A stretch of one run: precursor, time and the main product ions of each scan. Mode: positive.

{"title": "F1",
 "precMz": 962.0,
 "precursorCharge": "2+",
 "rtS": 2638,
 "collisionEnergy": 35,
 "moz": [551.3, 666.4, 832.2, 847.8, 883.0, 888.4, 896.9, 905.5, 912.5, 915.4, 925.7, 929.5, 930.5, 935.4, 936.3, 939.4, 941.1, 943.3, 944.3, 945.1, 947.8, 1252.7],
 "h": [13, 10, 17, 13, 11, 12, 17, 24, 14, 10, 10, 13, 11, 24, 10, 27, 24, 41, 100, 45, 36, 12]}

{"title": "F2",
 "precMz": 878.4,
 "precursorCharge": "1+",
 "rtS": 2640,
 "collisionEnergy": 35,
 "moz": [666.3, 692.4, 742.0, 749.4, 761.3, 763.7, 765.5, 779.1, 815.4, 816.3, 818.8, 831.4, 832.7, 833.6, 841.3, 842.0, 843.0, 847.7, 850.4, 858.8, 860.3, 861.5],
 "h": [9, 7, 12, 9, 9, 16, 41, 10, 7, 6, 7, 6, 6, 13, 7, 14, 15, 6, 38, 10, 100, 61]}

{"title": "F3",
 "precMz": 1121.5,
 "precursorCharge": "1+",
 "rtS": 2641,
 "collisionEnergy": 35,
 "moz": [408.3, 425.4, 679.4, 700.4, 717.5, 830.4, 842.5, 878.2, 929.6, 977.5, 1007.5, 1056.6, 1073.6, 1083.8, 1085.1, 1085.7, 1086.6, 1091.7, 1092.9, 1102.7, 1103.6, 1104.5],
 "h": [4, 13, 3, 3, 3, 6, 3, 3, 3, 7, 4, 9, 6, 3, 4, 7, 16, 9, 3, 15, 100, 39]}

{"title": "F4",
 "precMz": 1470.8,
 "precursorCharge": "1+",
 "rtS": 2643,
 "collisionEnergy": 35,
 "moz": [534.3, 760.6, 806.5, 824.4, 937.4, 1058.7, 1068.6, 1084.6, 1085.5, 1102.7, 1148.7, 1165.5, 1200.7, 1296.7, 1410.8, 1426.1, 1426.8, 1435.7, 1436.8, 1451.6, 1452.9, 1453.9],
 "h": [3, 4, 4, 4, 4, 6, 3, 3, 10, 100, 3, 4, 3, 3, 5, 3, 10, 6, 8, 3, 33, 66]}

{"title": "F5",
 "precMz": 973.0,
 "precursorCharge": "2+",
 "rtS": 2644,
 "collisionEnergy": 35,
 "moz": [802.5, 836.8, 851.0, 859.3, 879.9, 891.6, 899.9, 908.5, 916.4, 917.3, 922.6, 928.6, 936.7, 941.0, 942.2, 950.8, 952.5, 954.8, 955.7, 956.6, 957.5, 1175.5],
 "h": [13, 21, 13, 15, 11, 11, 18, 25, 14, 12, 12, 22, 16, 18, 14, 16, 22, 76, 100, 21, 14, 12]}

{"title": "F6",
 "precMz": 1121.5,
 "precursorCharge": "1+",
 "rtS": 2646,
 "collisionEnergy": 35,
 "moz": [407.3, 425.3, 748.4, 830.6, 842.2, 977.5, 1006.4, 1007.6, 1056.2, 1057.1, 1061.4, 1073.5, 1079.7, 1085.1, 1085.7, 1086.6, 1091.5, 1092.7, 1102.8, 1103.6, 1104.5, 1106.1],
 "h": [5, 15, 5, 7, 5, 6, 5, 11, 8, 5, 8, 10, 5, 6, 16, 13, 13, 6, 26, 100, 61, 7]}

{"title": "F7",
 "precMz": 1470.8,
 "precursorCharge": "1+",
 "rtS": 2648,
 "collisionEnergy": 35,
 "moz": [711.5, 919.7, 1034.6, 1058.7, 1084.7, 1085.8, 1102.6, 1165.4, 1166.2, 1200.6, 1217.8, 1316.9, 1393.5, 1407.7, 1410.6, 1426.2, 1426.9, 1435.6, 1436.7, 1451.6, 1452.7, 1453.8],
 "h": [3, 3, 3, 6, 6, 7, 100, 4, 3, 6, 7, 3, 4, 4, 9, 4, 11, 7, 3, 4, 44, 75]}

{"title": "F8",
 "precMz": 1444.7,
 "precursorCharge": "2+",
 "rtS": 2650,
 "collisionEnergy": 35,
 "moz": [870.7, 1244.0, 1330.6, 1338.1, 1339.0, 1380.8, 1383.6, 1400.5, 1401.6, 1402.7, 1413.2, 1418.5, 1419.4, 1422.7, 1426.8, 1427.6, 1470.7, 1471.8, 1486.9, 1487.7, 1541.6, 1985.0],
 "h": [14, 15, 21, 21, 18, 15, 17, 29, 43, 15, 34, 83, 41, 27, 48, 19, 100, 25, 15, 15, 31, 16]}

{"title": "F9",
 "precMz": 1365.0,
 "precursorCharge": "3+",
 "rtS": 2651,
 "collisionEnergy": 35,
 "moz": [1042.6, 1065.5, 1252.0, 1253.0, 1277.8, 1280.5, 1281.4, 1310.0, 1327.4, 1345.0, 1347.1, 1439.8, 1460.4, 1517.4, 1573.4, 1630.5, 1631.3, 1753.4, 1762.1, 1762.9, 1786.4, 1963.8],
 "h": [21, 88, 24, 32, 24, 25, 54, 21, 37, 25, 31, 26, 36, 100, 28, 93, 40, 50, 69, 49, 34, 25]}

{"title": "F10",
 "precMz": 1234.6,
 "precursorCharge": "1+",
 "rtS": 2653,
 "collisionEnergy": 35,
 "moz": [1014.6, 1054.3, 1121.8, 1133.6, 1153.7, 1169.0, 1169.7, 1170.7, 1176.2, 1190.4, 1194.2, 1197.7, 1199.1, 1201.1, 1203.2, 1207.0, 1210.3, 1211.5, 1212.2, 1215.9, 1216.8, 1217.6],
 "h": [8, 10, 11, 8, 8, 12, 28, 26, 10, 13, 17, 9, 22, 12, 22, 14, 15, 11, 25, 65, 100, 24]}

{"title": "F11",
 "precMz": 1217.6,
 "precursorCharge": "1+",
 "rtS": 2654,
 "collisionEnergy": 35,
 "moz": [899.9, 919.6, 933.1, 994.6, 1014.6, 1102.7, 1124.3, 1132.0, 1152.5, 1153.5, 1155.9, 1172.8, 1173.7, 1181.0, 1182.5, 1184.3, 1185.3, 1190.9, 1195.0, 1198.2, 1199.6, 1200.7],
 "h": [13, 17, 16, 14, 15, 93, 12, 12, 24, 14, 13, 24, 23, 9, 12, 9, 11, 14, 12, 33, 54, 100]}

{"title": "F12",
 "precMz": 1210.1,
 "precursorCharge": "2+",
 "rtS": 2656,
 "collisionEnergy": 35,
 "moz": [515.3, 958.7, 1070.4, 1071.6, 1079.2, 1087.9, 1126.5, 1127.3, 1135.1, 1135.7, 1144.5, 1184.3, 1191.8, 1192.9, 1193.7, 1657.8, 1730.8, 1817.9, 1886.9, 1887.9, 1904.9, 1906.1],
 "h": [27, 44, 23, 22, 23, 27, 54, 25, 42, 72, 66, 33, 50, 100, 21, 22, 24, 24, 28, 24, 62, 29]}

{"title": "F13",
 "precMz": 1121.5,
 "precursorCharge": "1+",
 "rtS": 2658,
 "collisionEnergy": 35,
 "moz": [425.2, 717.3, 878.3, 951.8, 977.5, 991.6, 1006.7, 1007.6, 1051.6, 1056.1, 1073.7, 1074.7, 1077.7, 1085.3, 1086.5, 1090.4, 1091.7, 1093.8, 1100.5, 1102.5, 1103.6, 1104.7],
 "h": [7, 6, 6, 8, 7, 8, 21, 15, 6, 6, 9, 10, 6, 24, 6, 10, 18, 9, 6, 38, 100, 39]}

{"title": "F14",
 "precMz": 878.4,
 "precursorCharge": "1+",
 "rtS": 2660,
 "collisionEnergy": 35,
 "moz": [551.2, 741.5, 747.4, 749.4, 763.4, 764.5, 765.5, 813.4, 818.9, 831.9, 833.0, 833.7, 834.7, 842.1, 843.2, 847.3, 850.4, 857.3, 858.2, 859.8, 860.6, 861.5],
 "h": [9, 13, 10, 10, 18, 20, 40, 13, 15, 21, 12, 16, 13, 28, 19, 11, 64, 10, 18, 100, 97, 86]}

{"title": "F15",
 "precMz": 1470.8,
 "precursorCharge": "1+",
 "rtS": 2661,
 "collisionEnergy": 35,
 "moz": [919.2, 937.7, 964.6, 1085.6, 1102.7, 1165.6, 1200.7, 1217.9, 1297.0, 1393.9, 1406.7, 1410.5, 1426.9, 1431.1, 1436.0, 1436.8, 1439.8, 1445.9, 1451.1, 1451.9, 1452.7, 1453.7],
 "h": [6, 6, 4, 13, 100, 5, 3, 7, 4, 4, 12, 6, 6, 4, 11, 7, 3, 4, 8, 5, 47, 76]}

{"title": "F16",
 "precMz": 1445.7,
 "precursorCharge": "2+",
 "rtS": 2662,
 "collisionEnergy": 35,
 "moz": [1102.5, 1299.7, 1313.7, 1338.5, 1347.3, 1382.9, 1385.0, 1401.0, 1401.8, 1402.7, 1405.3, 1418.5, 1419.4, 1426.0, 1426.9, 1427.9, 1428.8, 1470.8, 1472.0, 1486.8, 1487.9, 1541.9],
 "h": [28, 25, 28, 46, 27, 26, 33, 28, 82, 31, 50, 100, 83, 35, 55, 45, 27, 86, 70, 92, 40, 69]}

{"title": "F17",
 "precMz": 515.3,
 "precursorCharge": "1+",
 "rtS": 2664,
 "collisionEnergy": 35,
 "moz": [365.3, 383.2, 401.1, 421.0, 422.0, 425.4, 426.6, 457.1, 468.6, 469.3, 471.1, 473.9, 478.6, 479.3, 480.1, 485.7, 486.6, 487.3, 494.9, 496.4, 497.2, 498.2],
 "h": [13, 21, 12, 20, 6, 6, 5, 7, 7, 7, 11, 7, 9, 11, 8, 9, 16, 10, 14, 45, 100, 26]}

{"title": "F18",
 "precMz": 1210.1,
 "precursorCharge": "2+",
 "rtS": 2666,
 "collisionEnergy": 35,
 "moz": [515.2, 941.6, 958.7, 1079.3, 1087.5, 1117.7, 1126.4, 1127.2, 1135.5, 1144.4, 1165.9, 1174.7, 1184.3, 1192.0, 1192.8, 1193.8, 1461.6, 1731.0, 1818.1, 1886.9, 1905.0, 1906.1],
 "h": [19, 18, 22, 15, 14, 18, 39, 24, 54, 46, 25, 22, 35, 80, 100, 32, 18, 14, 18, 35, 52, 29]}

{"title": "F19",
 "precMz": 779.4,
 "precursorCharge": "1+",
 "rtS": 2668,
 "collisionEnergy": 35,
 "moz": [480.4, 534.4, 551.3, 643.2, 647.3, 664.5, 665.3, 666.2, 714.5, 718.9, 720.1, 733.3, 734.3, 735.0, 742.9, 743.7, 744.4, 751.6, 759.0, 760.6, 761.4, 762.5],
 "h": [19, 12, 13, 11, 12, 39, 20, 29, 11, 11, 11, 12, 15, 13, 20, 12, 16, 30, 13, 60, 100, 73]}

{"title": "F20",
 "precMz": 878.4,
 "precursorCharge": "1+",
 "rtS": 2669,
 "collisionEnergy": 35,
 "moz": [744.2, 745.6, 747.7, 748.5, 761.4, 763.6, 764.6, 765.4, 779.5, 816.6, 831.9, 832.6, 833.5, 842.0, 843.5, 849.8, 850.6, 857.9, 859.7, 860.5, 861.6, 863.7],
 "h": [7, 8, 8, 7, 7, 20, 20, 46, 9, 10, 9, 10, 15, 16, 10, 12, 36, 9, 48, 100, 96, 8]}

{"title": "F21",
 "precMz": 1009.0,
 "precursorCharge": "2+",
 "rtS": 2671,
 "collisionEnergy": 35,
 "moz": [758.5, 836.9, 845.5, 846.5, 894.3, 932.5, 951.3, 952.2, 970.9, 971.8, 972.6, 976.1, 977.4, 988.7, 990.5, 991.7, 994.0, 1045.6, 1084.5, 1201.7, 1202.7, 1314.8],
 "h": [24, 88, 20, 17, 27, 44, 100, 22, 25, 27, 23, 17, 27, 17, 91, 40, 23, 49, 24, 45, 27, 17]}

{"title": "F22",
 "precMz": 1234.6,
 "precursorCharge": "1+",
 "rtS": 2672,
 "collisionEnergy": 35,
 "moz": [915.5, 992.4, 1064.7, 1110.6, 1169.9, 1170.7, 1189.0, 1189.9, 1190.8, 1194.5, 1197.9, 1203.3, 1204.4, 1207.5, 1212.3, 1213.2, 1214.0, 1215.3, 1216.6, 1217.7, 1219.7, 1223.4],
 "h": [10, 7, 7, 9, 35, 23, 10, 10, 8, 10, 8, 19, 18, 10, 31, 15, 8, 18, 100, 33, 7, 6]}

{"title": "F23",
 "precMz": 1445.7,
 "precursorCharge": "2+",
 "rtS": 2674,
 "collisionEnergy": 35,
 "moz": [1102.5, 1217.7, 1295.5, 1329.9, 1338.5, 1383.8, 1401.4, 1411.3, 1418.7, 1419.7, 1422.5, 1426.9, 1427.9, 1428.8, 1470.9, 1471.9, 1486.8, 1487.9, 1541.8, 1543.2, 1727.5, 1875.3],
 "h": [41, 36, 37, 76, 35, 38, 69, 69, 64, 62, 65, 72, 96, 44, 100, 86, 88, 38, 59, 40, 42, 35]}

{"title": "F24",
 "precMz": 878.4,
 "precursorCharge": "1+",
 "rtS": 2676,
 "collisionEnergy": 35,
 "moz": [480.3, 551.3, 579.4, 650.5, 664.4, 692.3, 744.3, 749.4, 761.4, 763.5, 764.4, 765.5, 779.4, 832.5, 833.4, 842.4, 843.5, 849.8, 850.5, 859.2, 860.4, 861.4],
 "h": [6, 10, 8, 7, 8, 10, 6, 6, 13, 8, 9, 56, 11, 5, 19, 8, 14, 6, 50, 7, 100, 100]}

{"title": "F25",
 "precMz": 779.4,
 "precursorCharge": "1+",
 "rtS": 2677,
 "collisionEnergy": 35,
 "moz": [437.2, 480.4, 534.4, 551.2, 591.4, 636.4, 646.3, 647.4, 664.4, 665.2, 666.3, 733.3, 734.4, 735.3, 742.7, 743.7, 744.5, 751.4, 758.7, 760.0, 761.3, 762.5],
 "h": [10, 26, 13, 29, 6, 8, 7, 13, 33, 10, 44, 11, 17, 6, 8, 10, 17, 33, 7, 6, 100, 83]}

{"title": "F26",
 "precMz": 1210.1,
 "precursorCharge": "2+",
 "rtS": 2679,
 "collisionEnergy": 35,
 "moz": [958.7, 1070.4, 1078.8, 1079.6, 1117.9, 1126.5, 1135.3, 1136.0, 1144.3, 1165.8, 1166.8, 1184.3, 1191.8, 1193.1, 1428.8, 1444.6, 1731.9, 1818.5, 1886.4, 1887.3, 1888.1, 1904.9],
 "h": [19, 11, 13, 16, 11, 25, 26, 35, 32, 15, 23, 21, 46, 100, 10, 11, 13, 12, 15, 12, 10, 24]}

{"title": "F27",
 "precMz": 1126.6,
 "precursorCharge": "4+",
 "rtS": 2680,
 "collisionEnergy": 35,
 "moz": [1047.9, 1052.5, 1053.8, 1106.4, 1108.5, 1109.2, 1110.2, 1110.9, 1172.4, 1220.4, 1257.9, 1275.0, 1281.0, 1281.9, 1291.1, 1296.8, 1318.7, 1334.8, 1344.2, 1378.4, 1410.6, 1416.1],
 "h": [56, 67, 49, 41, 38, 83, 100, 44, 54, 35, 36, 50, 60, 51, 53, 96, 49, 36, 37, 45, 38, 33]}

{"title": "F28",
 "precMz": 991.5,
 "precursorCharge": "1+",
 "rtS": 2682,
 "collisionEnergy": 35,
 "moz": [664.3, 777.6, 832.6, 860.6, 876.8, 877.9, 878.6, 892.5, 927.4, 946.5, 947.6, 954.5, 955.7, 956.5, 962.9, 963.7, 969.6, 972.0, 972.9, 973.6, 974.6, 976.5],
 "h": [22, 20, 12, 23, 16, 17, 47, 21, 22, 31, 12, 12, 24, 17, 20, 56, 19, 22, 46, 96, 100, 13]}

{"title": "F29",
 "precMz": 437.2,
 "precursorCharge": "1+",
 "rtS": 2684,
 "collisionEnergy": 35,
 "moz": [178.2, 221.1, 249.1, 267.2, 309.0, 319.2, 324.1, 342.8, 352.3, 391.0, 392.2, 393.0, 393.9, 396.0, 401.0, 402.1, 407.9, 409.1, 417.1, 418.3, 419.1, 420.0],
 "h": [5, 4, 15, 14, 6, 5, 6, 14, 5, 7, 7, 16, 5, 5, 11, 5, 5, 32, 7, 16, 100, 16]}

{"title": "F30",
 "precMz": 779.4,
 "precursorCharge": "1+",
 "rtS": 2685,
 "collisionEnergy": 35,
 "moz": [437.3, 480.3, 534.2, 551.3, 646.5, 647.4, 648.4, 664.5, 666.5, 717.2, 719.9, 733.1, 734.2, 735.2, 742.8, 743.6, 744.5, 751.3, 758.8, 760.6, 761.4, 762.5],
 "h": [11, 23, 9, 33, 10, 14, 6, 54, 40, 10, 8, 8, 14, 11, 13, 7, 17, 41, 13, 30, 100, 94]}

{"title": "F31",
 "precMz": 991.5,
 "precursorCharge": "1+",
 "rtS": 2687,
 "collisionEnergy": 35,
 "moz": [664.3, 760.8, 765.7, 777.6, 860.3, 861.4, 862.4, 877.0, 878.4, 892.5, 927.6, 945.0, 946.4, 947.8, 956.4, 957.7, 963.0, 963.7, 969.7, 972.9, 973.6, 974.4],
 "h": [10, 10, 9, 8, 13, 15, 9, 20, 58, 11, 22, 8, 32, 11, 16, 8, 21, 27, 7, 49, 92, 100]}

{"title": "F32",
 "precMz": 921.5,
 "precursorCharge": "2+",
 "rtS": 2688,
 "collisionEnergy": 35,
 "moz": [676.5, 779.4, 784.9, 786.0, 806.8, 861.8, 877.0, 884.8, 885.7, 902.4, 903.1, 903.8, 904.5, 908.5, 1037.5, 1063.6, 1166.3, 1226.6, 1279.7, 1355.3, 1407.7, 1582.8],
 "h": [15, 27, 23, 21, 44, 19, 21, 52, 20, 49, 100, 46, 17, 16, 39, 41, 23, 22, 34, 17, 27, 40]}

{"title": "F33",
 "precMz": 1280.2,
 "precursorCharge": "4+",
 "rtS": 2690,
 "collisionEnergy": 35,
 "moz": [827.5, 828.4, 943.7, 1042.7, 1051.7, 1149.4, 1164.0, 1169.3, 1178.2, 1195.1, 1243.5, 1261.8, 1262.7, 1263.7, 1334.2, 1352.6, 1353.6, 1428.4, 1429.3, 1532.0, 1532.8, 1576.9],
 "h": [62, 34, 29, 32, 100, 48, 77, 32, 28, 50, 30, 60, 57, 50, 27, 52, 55, 41, 49, 44, 47, 59]}

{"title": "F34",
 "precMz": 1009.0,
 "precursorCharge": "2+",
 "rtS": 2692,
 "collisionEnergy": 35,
 "moz": [758.6, 836.5, 837.3, 932.6, 942.7, 951.3, 954.9, 965.1, 967.9, 971.8, 975.8, 976.5, 977.4, 988.3, 990.4, 991.3, 992.3, 994.3, 1045.6, 1084.7, 1201.9, 1202.8],
 "h": [21, 75, 37, 71, 21, 93, 21, 22, 20, 32, 31, 100, 57, 24, 79, 69, 64, 22, 48, 28, 37, 26]}

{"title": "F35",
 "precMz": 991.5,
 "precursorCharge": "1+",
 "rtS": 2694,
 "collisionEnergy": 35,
 "moz": [551.4, 664.5, 761.5, 777.4, 779.6, 860.6, 862.6, 876.7, 877.6, 878.6, 892.6, 927.6, 945.8, 946.6, 947.5, 955.4, 956.4, 962.7, 963.6, 972.7, 973.5, 974.5],
 "h": [10, 7, 7, 10, 8, 15, 8, 11, 20, 78, 18, 8, 9, 17, 12, 10, 18, 10, 69, 35, 86, 100]}

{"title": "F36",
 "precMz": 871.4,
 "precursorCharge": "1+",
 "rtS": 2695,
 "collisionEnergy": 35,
 "moz": [360.2, 489.1, 494.2, 512.4, 598.3, 608.5, 626.4, 627.5, 697.4, 707.3, 725.4, 743.6, 756.6, 757.4, 758.6, 812.8, 824.8, 826.9, 834.9, 852.5, 853.4, 854.7],
 "h": [4, 6, 5, 12, 7, 6, 49, 5, 18, 8, 100, 11, 6, 4, 6, 5, 7, 5, 10, 19, 50, 4]}

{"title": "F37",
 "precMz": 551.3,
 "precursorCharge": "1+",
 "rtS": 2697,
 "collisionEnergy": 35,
 "moz": [234.2, 249.1, 252.2, 324.1, 347.2, 363.2, 365.2, 381.2, 419.2, 437.2, 438.3, 456.9, 486.3, 505.5, 506.4, 515.1, 516.3, 523.2, 531.0, 532.5, 533.3, 534.3],
 "h": [4, 4, 23, 5, 9, 8, 5, 4, 4, 13, 15, 5, 3, 4, 16, 9, 15, 33, 5, 13, 66, 100]}

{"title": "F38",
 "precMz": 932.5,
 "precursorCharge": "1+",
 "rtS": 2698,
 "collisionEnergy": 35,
 "moz": [521.4, 698.5, 741.0, 741.6, 758.4, 817.9, 827.6, 871.7, 872.6, 884.5, 885.6, 886.4, 888.6, 896.8, 897.7, 901.7, 902.5, 903.8, 911.9, 913.6, 914.5, 915.5],
 "h": [6, 6, 13, 10, 13, 8, 7, 7, 5, 10, 5, 5, 25, 11, 17, 5, 37, 5, 5, 28, 100, 35]}

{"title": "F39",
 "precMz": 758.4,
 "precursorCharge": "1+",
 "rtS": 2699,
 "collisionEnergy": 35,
 "moz": [365.1, 480.3, 497.3, 521.2, 566.3, 567.3, 584.5, 601.3, 602.3, 644.1, 680.2, 694.5, 698.5, 713.9, 714.5, 722.5, 723.4, 724.5, 728.5, 739.8, 740.6, 741.5],
 "h": [8, 12, 10, 9, 12, 11, 9, 11, 8, 10, 12, 9, 29, 9, 29, 14, 17, 8, 8, 36, 88, 100]}

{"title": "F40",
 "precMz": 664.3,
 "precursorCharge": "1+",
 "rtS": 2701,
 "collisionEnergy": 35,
 "moz": [324.2, 347.2, 365.2, 437.3, 478.3, 516.3, 533.4, 534.4, 535.4, 550.3, 551.3, 579.3, 599.5, 617.5, 618.3, 619.4, 628.3, 629.3, 636.4, 645.7, 646.5, 647.5],
 "h": [6, 8, 9, 6, 6, 5, 5, 5, 7, 11, 26, 5, 6, 6, 6, 20, 7, 20, 58, 31, 88, 100]}

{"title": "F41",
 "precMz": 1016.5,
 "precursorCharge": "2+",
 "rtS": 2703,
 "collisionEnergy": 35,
 "moz": [758.5, 812.7, 844.6, 845.4, 923.7, 927.3, 932.6, 959.1, 959.8, 975.5, 976.3, 984.8, 987.5, 998.6, 999.4, 1045.7, 1201.7],
 "h": [3, 9, 6, 3, 2, 8, 6, 8, 3, 4, 12, 100, 2, 3, 2, 5, 6]}

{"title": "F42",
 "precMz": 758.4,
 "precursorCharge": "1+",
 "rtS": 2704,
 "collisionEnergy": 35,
 "moz": [359.0, 480.3, 497.3, 566.3, 584.3, 601.3, 602.4, 643.9, 663.6, 673.1, 680.4, 693.5, 694.6, 696.3, 698.4, 713.8, 714.5, 722.4, 723.4, 739.4, 740.4, 741.5],
 "h": [8, 13, 10, 12, 7, 7, 7, 9, 10, 9, 7, 7, 12, 10, 21, 9, 26, 14, 12, 11, 100, 79]}

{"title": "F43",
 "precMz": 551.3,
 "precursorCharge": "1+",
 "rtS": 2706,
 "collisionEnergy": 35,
 "moz": [252.2, 324.3, 347.2, 363.1, 365.3, 381.2, 409.2, 437.1, 438.2, 457.0, 466.4, 505.3, 506.3, 507.4, 515.1, 516.2, 522.7, 523.3, 531.1, 532.4, 533.2, 534.2],
 "h": [19, 4, 8, 7, 3, 4, 5, 10, 12, 5, 4, 4, 15, 4, 7, 14, 5, 25, 5, 6, 59, 100]}

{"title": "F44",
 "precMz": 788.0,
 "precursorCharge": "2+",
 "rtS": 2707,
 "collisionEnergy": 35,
 "moz": [466.3, 601.7, 657.9, 674.2, 742.5, 743.5, 747.3, 756.1, 756.7, 758.5, 769.6, 770.5, 779.3, 932.5, 1045.6, 1046.6, 1201.7],
 "h": [2, 3, 2, 3, 5, 2, 5, 100, 89, 3, 6, 3, 3, 5, 4, 3, 2]}

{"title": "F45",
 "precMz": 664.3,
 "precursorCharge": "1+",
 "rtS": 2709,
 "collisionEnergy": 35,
 "moz": [347.2, 365.3, 437.2, 534.4, 535.5, 550.3, 551.3, 569.9, 599.4, 604.9, 617.6, 618.5, 619.4, 620.5, 627.5, 628.4, 629.4, 636.4, 645.5, 646.3, 647.3, 654.9],
 "h": [5, 4, 8, 5, 7, 7, 19, 4, 9, 4, 6, 5, 18, 7, 5, 8, 14, 51, 15, 92, 100, 5]}

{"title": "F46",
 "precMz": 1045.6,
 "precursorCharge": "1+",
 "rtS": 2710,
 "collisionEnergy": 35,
 "moz": [504.4, 521.4, 584.4, 741.4, 758.5, 810.7, 827.5, 828.6, 932.5, 983.5, 997.6, 998.8, 1001.0, 1001.7, 1008.9, 1009.9, 1015.6, 1026.7, 1027.7, 1028.6, 1029.9, 1032.6],
 "h": [5, 6, 6, 6, 16, 5, 6, 5, 6, 10, 8, 5, 5, 23, 8, 12, 30, 24, 100, 42, 6, 5]}

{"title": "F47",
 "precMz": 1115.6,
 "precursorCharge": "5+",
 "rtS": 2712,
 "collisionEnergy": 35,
 "moz": [964.1, 1045.6, 1056.4, 1095.1, 1096.4, 1099.3, 1100.1, 1102.8, 1103.4, 1175.5, 1183.9, 1200.5, 1213.0, 1224.8, 1229.0, 1241.3, 1257.4, 1285.5, 1334.6, 1343.6, 1413.7, 1446.1],
 "h": [21, 14, 27, 16, 17, 66, 57, 13, 100, 24, 13, 22, 32, 14, 48, 14, 29, 14, 16, 23, 14, 18]}

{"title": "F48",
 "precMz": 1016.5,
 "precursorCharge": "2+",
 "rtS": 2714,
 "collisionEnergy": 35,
 "moz": [758.5, 812.9, 844.5, 845.3, 923.6, 927.0, 927.7, 932.5, 933.5, 950.7, 959.1, 959.8, 976.0, 976.8, 984.7, 985.3, 987.4, 998.4, 999.2, 1045.6, 1201.7, 1202.8],
 "h": [3, 14, 6, 10, 3, 8, 9, 6, 3, 3, 13, 9, 13, 10, 100, 79, 3, 5, 5, 6, 6, 3]}

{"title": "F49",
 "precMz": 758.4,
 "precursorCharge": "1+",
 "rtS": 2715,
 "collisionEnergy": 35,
 "moz": [359.1, 480.4, 497.3, 566.1, 643.8, 663.8, 664.8, 673.6, 680.3, 694.5, 696.4, 698.5, 711.9, 714.5, 721.9, 722.7, 723.6, 737.6, 738.9, 739.9, 740.6, 741.6],
 "h": [9, 13, 10, 14, 15, 9, 9, 11, 10, 12, 10, 29, 11, 39, 19, 15, 10, 10, 12, 75, 100, 96]}

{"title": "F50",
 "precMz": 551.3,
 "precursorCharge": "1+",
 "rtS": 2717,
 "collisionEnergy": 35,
 "moz": [252.1, 324.2, 347.2, 363.2, 365.2, 381.2, 437.2, 438.2, 456.9, 466.2, 486.2, 488.1, 506.2, 507.1, 514.5, 515.4, 516.2, 523.4, 530.9, 532.3, 533.1, 534.2],
 "h": [16, 5, 10, 6, 5, 6, 11, 12, 6, 5, 6, 4, 16, 7, 5, 7, 11, 27, 5, 10, 70, 100]}

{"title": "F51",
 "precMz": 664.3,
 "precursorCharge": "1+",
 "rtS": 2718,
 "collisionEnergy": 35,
 "moz": [252.0, 365.3, 517.6, 533.4, 535.4, 549.6, 550.2, 551.2, 570.0, 599.3, 605.0, 618.0, 619.3, 620.3, 627.8, 628.8, 629.4, 636.4, 643.9, 645.4, 646.2, 647.3],
 "h": [8, 5, 5, 6, 7, 5, 6, 24, 8, 10, 8, 5, 16, 7, 10, 5, 15, 47, 7, 13, 77, 100]}

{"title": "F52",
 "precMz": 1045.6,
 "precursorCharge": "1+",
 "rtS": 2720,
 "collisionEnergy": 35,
 "moz": [497.4, 698.6, 741.5, 758.4, 828.6, 845.7, 931.0, 932.5, 980.4, 983.7, 997.6, 1000.4, 1001.5, 1008.8, 1009.6, 1010.6, 1015.2, 1015.9, 1026.5, 1027.6, 1028.7, 1030.0],
 "h": [4, 6, 6, 12, 5, 4, 6, 4, 5, 6, 8, 6, 23, 5, 8, 10, 7, 18, 14, 100, 36, 9]}

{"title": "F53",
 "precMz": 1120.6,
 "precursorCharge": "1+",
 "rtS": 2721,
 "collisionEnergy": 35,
 "moz": [779.2, 878.4, 892.5, 964.7, 983.6, 989.6, 991.7, 1005.5, 1006.4, 1007.5, 1021.5, 1074.4, 1075.5, 1084.7, 1085.6, 1090.0, 1092.6, 1098.5, 1101.9, 1102.6, 1103.6, 1107.1],
 "h": [12, 25, 12, 12, 10, 15, 12, 13, 14, 72, 26, 14, 17, 11, 14, 10, 51, 15, 32, 100, 93, 11]}

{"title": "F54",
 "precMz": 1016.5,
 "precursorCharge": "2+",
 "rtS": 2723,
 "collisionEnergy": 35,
 "moz": [812.7, 844.9, 927.1, 927.7, 932.5, 950.5, 959.0, 959.7, 976.2, 984.8, 987.4, 997.7, 998.7, 999.6, 1001.0, 1045.6, 1201.7],
 "h": [9, 9, 5, 3, 4, 2, 6, 3, 11, 100, 3, 5, 7, 3, 2, 6, 6]}

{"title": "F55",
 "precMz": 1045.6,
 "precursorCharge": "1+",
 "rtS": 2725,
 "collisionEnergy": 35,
 "moz": [634.4, 741.4, 758.5, 828.5, 871.1, 914.5, 930.8, 931.8, 983.7, 997.6, 998.9, 1001.0, 1001.7, 1006.7, 1008.6, 1009.7, 1014.1, 1015.6, 1026.8, 1027.6, 1028.6, 1030.4],
 "h": [5, 8, 13, 7, 7, 5, 6, 5, 7, 6, 5, 6, 17, 5, 7, 12, 5, 22, 22, 100, 41, 4]}

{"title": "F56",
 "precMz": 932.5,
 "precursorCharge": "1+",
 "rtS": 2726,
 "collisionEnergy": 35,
 "moz": [521.3, 698.5, 723.4, 741.5, 758.5, 817.9, 827.4, 870.8, 872.6, 879.6, 884.6, 885.9, 888.3, 896.5, 897.5, 901.5, 902.6, 912.0, 912.7, 913.8, 914.6, 915.4],
 "h": [11, 11, 10, 23, 24, 24, 10, 11, 10, 12, 13, 15, 21, 11, 18, 9, 55, 12, 10, 71, 100, 65]}

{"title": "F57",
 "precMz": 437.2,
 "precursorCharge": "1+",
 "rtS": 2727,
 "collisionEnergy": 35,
 "moz": [178.2, 221.2, 248.6, 249.2, 251.2, 264.0, 267.1, 324.2, 343.0, 352.2, 364.8, 379.0, 391.0, 392.5, 395.8, 401.1, 409.2, 417.1, 418.4, 419.2, 420.3, 436.9],
 "h": [4, 7, 5, 35, 6, 4, 31, 15, 8, 8, 5, 4, 7, 11, 5, 5, 74, 7, 17, 100, 4, 5]}

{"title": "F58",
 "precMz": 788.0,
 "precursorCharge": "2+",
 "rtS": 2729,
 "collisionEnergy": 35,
 "moz": [674.5, 741.8, 742.7, 747.6, 751.5, 756.3, 758.4, 769.2, 770.0, 932.5, 1045.6],
 "h": [3, 3, 4, 2, 3, 100, 3, 5, 5, 3, 2]}

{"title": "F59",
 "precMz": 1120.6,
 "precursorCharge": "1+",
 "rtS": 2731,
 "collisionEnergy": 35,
 "moz": [779.6, 860.4, 878.6, 890.3, 973.4, 989.5, 990.7, 991.7, 1006.8, 1007.6, 1021.7, 1074.7, 1075.8, 1084.6, 1085.6, 1092.6, 1101.6, 1102.6, 1103.6, 1104.7, 1105.9, 1107.0],
 "h": [11, 12, 19, 10, 11, 14, 9, 17, 15, 72, 17, 9, 13, 12, 9, 51, 15, 100, 81, 12, 8, 8]}

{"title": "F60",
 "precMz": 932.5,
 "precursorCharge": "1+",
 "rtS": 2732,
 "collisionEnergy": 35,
 "moz": [521.3, 584.3, 698.5, 741.6, 758.7, 817.9, 827.6, 853.4, 867.5, 879.5, 884.6, 885.6, 887.9, 888.7, 895.9, 896.6, 897.5, 902.6, 903.8, 913.9, 914.6, 915.5],
 "h": [8, 8, 10, 21, 20, 8, 7, 7, 9, 7, 17, 9, 7, 32, 8, 13, 13, 53, 7, 37, 100, 49]}

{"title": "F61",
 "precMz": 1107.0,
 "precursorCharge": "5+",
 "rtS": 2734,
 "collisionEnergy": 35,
 "moz": [758.5, 845.5, 932.5, 933.6, 954.2, 958.7, 959.6, 1045.7, 1046.8, 1047.7, 1091.1, 1164.6, 1189.0, 1218.0, 1241.6, 1246.4, 1274.4, 1328.9, 1429.0, 1430.1, 1431.0, 1437.6],
 "h": [71, 58, 98, 53, 75, 62, 55, 100, 69, 80, 55, 61, 63, 96, 46, 62, 53, 47, 46, 57, 59, 76]}

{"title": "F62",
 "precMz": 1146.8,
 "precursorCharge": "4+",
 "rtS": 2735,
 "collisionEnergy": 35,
 "moz": [845.5, 964.4, 1045.7, 1084.5, 1115.1, 1117.8, 1122.4, 1125.0, 1126.3, 1126.9, 1128.5, 1129.7, 1130.6, 1131.3, 1133.2, 1218.6, 1234.9, 1413.4, 1414.2, 1438.7, 1445.1, 1445.8],
 "h": [6, 8, 7, 8, 7, 7, 10, 8, 23, 43, 11, 18, 21, 100, 7, 9, 9, 13, 7, 6, 8, 7]}

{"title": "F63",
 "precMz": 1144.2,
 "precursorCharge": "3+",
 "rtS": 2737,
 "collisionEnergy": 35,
 "moz": [836.9, 932.5, 933.6, 959.3, 1045.7, 1111.3, 1125.7, 1126.8, 1127.8, 1129.8, 1130.7, 1175.8, 1201.9, 1202.9, 1213.8, 1251.7, 1259.5, 1333.2, 1429.7, 1438.0, 1439.0, 1440.0],
 "h": [26, 27, 24, 55, 31, 40, 28, 37, 28, 52, 26, 24, 39, 34, 53, 26, 30, 23, 31, 88, 100, 23]}

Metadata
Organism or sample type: Homo sapiens
MS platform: Thermo LTQ XL
Preparation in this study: Sweat pooled, frozen, lyophilized; SDS-PAGE in 2 gels (175 ug peptides or 2 ug protein), slices excised, in-gel digested, reversed-phase nanoLC-MS/MS (Easy-Spray PepMap) on LTQ XL.
Sample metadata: treatment: exercise on treadmill; method: gel loaded with 175ug_Peptide; material: sweat; fraction: gel slice 12
Dataset: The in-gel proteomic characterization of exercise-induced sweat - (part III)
